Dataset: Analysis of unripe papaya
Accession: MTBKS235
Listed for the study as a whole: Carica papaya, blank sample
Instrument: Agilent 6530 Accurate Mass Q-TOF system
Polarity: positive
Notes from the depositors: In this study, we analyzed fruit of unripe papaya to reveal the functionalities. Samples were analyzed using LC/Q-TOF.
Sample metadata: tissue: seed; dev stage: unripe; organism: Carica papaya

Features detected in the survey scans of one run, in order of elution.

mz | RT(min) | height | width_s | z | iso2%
155.046 | 20.52 | 1.6e3 | 5 | - | -
97.971 | 20.52 | 1.2e3 | 5 | - | -
238.181 | 20.54 | 2.0e3 | 5 | - | -
129.054 | 20.55 | 1.3e3 | 3 | - | -
158.968 | 20.58 | 1.5e3 | 2 | - | -
223.989 | 20.59 | 2.0e3 | 29 | - | -
238.178 | 20.59 | 2.0e3 | 4 | 2 | -
183.076 | 20.61 | 1.4e3 | 2 | - | -
182.966 | 20.63 | 1.4e3 | 4 | - | -
238.180 | 20.66 | 1.8e3 | 5 | - | -
130.065 | 20.66 | 1.3e3 | 2 | - | -
176.070 | 20.67 | 2.1e3 | 4 | - | -
475.355 | 20.69 | 1.3e3 | 2 | - | -
183.099 | 20.73 | 1.9e3 | 2 | - | -
168.050 | 20.74 | 2.8e3 | 25 | - | -
158.965 | 20.74 | 1.8e3 | 4 | - | -
475.350 | 20.74 | 1.3e3 | 8 | 1 | -
183.096 | 20.75 | 1.4e3 | 1 | - | -
182.968 | 20.76 | 1.3e3 | 8 | - | -
128.024 | 20.78 | 1.3e3 | 28 | - | -
211.167 | 20.80 | 1.3e3 | 3 | - | -
158.967 | 20.81 | 1.6e3 | 5 | - | -
223.988 | 20.82 | 2.0e3 | 15 | - | -
198.939 | 20.84 | 1.3e3 | 32 | - | -
152.040 | 20.86 | 1.3e3 | 2 | - | -
475.354 | 20.88 | 1.3e3 | 6 | - | -
158.967 | 20.89 | 1.7e3 | 4 | - | -
143.001 | 20.93 | 2.6e3 | 133 | - | -
238.180 | 20.93 | 1.8e3 | 13 | - | -
182.968 | 20.93 | 1.4e3 | 3 | - | -
475.348 | 20.93 | 1.4e3 | 5 | - | -
168.049 | 20.94 | 3.7e3 | 9 | - | -
342.260 | 20.94 | 2.7e3 | 3 | - | -
152.045 | 20.94 | 1.3e3 | 6 | - | -
342.264 | 20.96 | 2.8e3 | 4 | 1 | -
112.006 | 20.96 | 2.1e3 | 17 | - | -
238.178 | 20.98 | 1.6e3 | 2 | - | -
158.965 | 20.99 | 2.0e3 | 28 | - | -
182.966 | 20.99 | 1.3e3 | 2 | - | -
475.351 | 21.00 | 1.3e3 | 6 | - | -
161.094 | 21.00 | 1.3e3 | 4 | - | -
223.989 | 21.02 | 1.5e3 | 2 | - | -
354.204 | 21.05 | 2.0e3 | 3 | - | -
187.224 | 21.13 | 1.2e3 | 4 | - | -
264.079 | 21.13 | 1.2e3 | 4 | - | -
149.952 | 21.15 | 1.3e3 | 14 | - | -
122.963 | 21.16 | 1.3e3 | 27 | - | -
182.969 | 21.22 | 1.4e3 | 10 | - | -
111.010 | 21.25 | 2.2e3 | 178 | - | -
238.176 | 21.27 | 1.4e3 | 2 | - | -
475.349 | 21.27 | 1.3e3 | 9 | - | -
182.972 | 21.30 | 1.2e3 | 2 | - | -
223.987 | 21.32 | 2.0e3 | 20 | - | -
112.009 | 21.35 | 1.3e3 | 1 | - | -
475.351 | 21.37 | 1.4e3 | 14 | - | -
151.034 | 21.39 | 3.9e3 | 4 | - | -
182.969 | 21.42 | 1.3e3 | 10 | - | -
255.937 | 21.44 | 1.2e3 | 10 | - | -
238.179 | 21.47 | 1.3e3 | 2 | - | -
158.965 | 21.50 | 1.7e3 | 4 | - | -
198.940 | 21.55 | 1.7e3 | 3 | - | -
158.966 | 21.57 | 1.6e3 | 7 | - | -
149.952 | 21.59 | 1.4e3 | 3 | - | -
143.000 | 21.60 | 2.5e3 | 242 | - | -
149.951 | 21.60 | 1.3e3 | 41 | - | -
112.006 | 21.61 | 1.9e3 | 29 | - | -
152.035 | 21.62 | 1.3e3 | 13 | - | -
158.963 | 21.63 | 1.5e3 | 2 | - | -
238.179 | 21.63 | 1.4e3 | 5 | - | -
163.073 | 21.63 | 1.2e3 | 15 | - | -
128.023 | 21.66 | 1.3e3 | 22 | - | -
158.965 | 21.68 | 1.5e3 | 3 | - | -
239.130 | 21.69 | 1.3e3 | 7 | - | -
230.172 | 21.69 | 1.3e3 | 2 | - | -
230.174 | 21.71 | 1.2e3 | 4 | - | -
158.968 | 21.79 | 1.5e3 | 6 | - | -
198.938 | 21.82 | 1.4e3 | 11 | - | -
103.955 | 21.85 | 1.2e3 | 18 | - | -
152.036 | 21.87 | 1.3e3 | 9 | - | -
171.146 | 21.88 | 1.3e3 | 6 | - | -
158.967 | 21.88 | 1.5e3 | 8 | - | -
112.006 | 21.89 | 2.0e3 | 20 | - | -
404.238 | 21.91 | 1.2e3 | 3 | - | -
404.242 | 21.91 | 1.3e3 | 3 | - | -
344.219 | 21.92 | 1.6e3 | 3 | - | -
152.033 | 21.96 | 1.2e3 | 3 | - | -
163.073 | 22.00 | 1.4e3 | 11 | - | -
198.938 | 22.01 | 1.7e3 | 3 | - | -
158.965 | 22.03 | 1.4e3 | 4 | - | -
182.970 | 22.04 | 1.2e3 | 4 | - | -
182.966 | 22.07 | 1.4e3 | 1 | - | -
122.963 | 22.08 | 1.4e3 | 52 | - | -
111.042 | 22.10 | 2.6e3 | 14 | - | -
238.178 | 22.10 | 1.4e3 | 17 | - | -
125.985 | 22.11 | 4.0e3 | 287 | - | -
115.075 | 22.11 | 1.2e3 | 11 | - | -
171.147 | 22.13 | 1.3e3 | 18 | - | -
239.125 | 22.13 | 1.4e3 | 4 | - | -
239.129 | 22.17 | 1.5e3 | 10 | - | -
182.968 | 22.18 | 1.3e3 | 5 | - | -
